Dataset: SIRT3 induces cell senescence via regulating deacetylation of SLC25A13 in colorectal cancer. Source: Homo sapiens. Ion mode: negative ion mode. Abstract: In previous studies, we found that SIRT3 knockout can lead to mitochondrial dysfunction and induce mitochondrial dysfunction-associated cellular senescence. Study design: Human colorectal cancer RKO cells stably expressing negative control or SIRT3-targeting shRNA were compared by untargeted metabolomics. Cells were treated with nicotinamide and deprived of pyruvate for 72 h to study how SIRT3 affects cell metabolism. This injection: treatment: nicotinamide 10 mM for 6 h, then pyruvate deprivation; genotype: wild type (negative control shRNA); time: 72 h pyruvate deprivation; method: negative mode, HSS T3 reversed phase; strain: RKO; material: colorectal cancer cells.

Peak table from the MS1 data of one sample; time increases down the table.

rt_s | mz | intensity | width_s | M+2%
596 | 163.0383 | 2.4e5 | 13 | -
596 | 474.2261 | 2.0e5 | 14 | -
596 | 338.0114 | 1.9e5 | 5 | -
597 | 450.1687 | 2.1e5 | 5 | -
597 | 211.0961 | 1.6e5 | 11 | -
598 | 260.0916 | 1.5e6 | 5 | -
598 | 91.0283 | 4.5e5 | 139 | -
598 | 543.2467 | 3.2e5 | 7 | -
598 | 125.0952 | 1.8e5 | 6 | -
599 | 283.1093 | 1.8e5 | 35 | -
600 | 169.0852 | 1.6e5 | 11 | -
601 | 228.1591 | 1.4e6 | 5 | -
601 | 337.1855 | 3.1e5 | 5 | -
601 | 592.2878 | 1.6e5 | 9 | -
602 | 357.2202 | 6.7e5 | 8 | -
602 | 159.1008 | 4.2e5 | 7 | -
602 | 416.2462 | 2.7e5 | 6 | -
603 | 260.0586 | 1.3e6 | 7 | -
603 | 123.0545 | 4.2e5 | 127 | -
603 | 618.3039 | 2.5e5 | 11 | -
603 | 234.0759 | 2.2e5 | 4 | -
603 | 232.9301 | 1.9e5 | 164 | -
603 | 216.0685 | 1.7e5 | 4 | -
604 | 82.0392 | 1.7e5 | 87 | -
605 | 93.0075 | 4.9e5 | 144 | -
605 | 171.1009 | 4.5e5 | 30 | -
606 | 193.0489 | 6.8e5 | 6 | -
606 | 124.0497 | 4.7e5 | 145 | -
606 | 131.0347 | 2.4e5 | 52 | -
606 | 423.1212 | 2.2e5 | 4 | -
606 | 157.0600 | 1.7e5 | 146 | -
607 | 370.1677 | 1.1e6 | 6 | -
607 | 283.1360 | 5.0e5 | 5 | -
607 | 393.1110 | 3.4e5 | 7 | -
608 | 187.9402 | 2.3e5 | 130 | -
609 | 137.0225 | 1.9e6 | 7 | 8
609 | 150.0000 | 1.1e6 | 5 | -
609 | 241.0493 | 8.5e5 | 6 | -
609 | 273.1332 | 5.3e5 | 6 | -
609 | 93.0327 | 4.4e5 | 8 | -
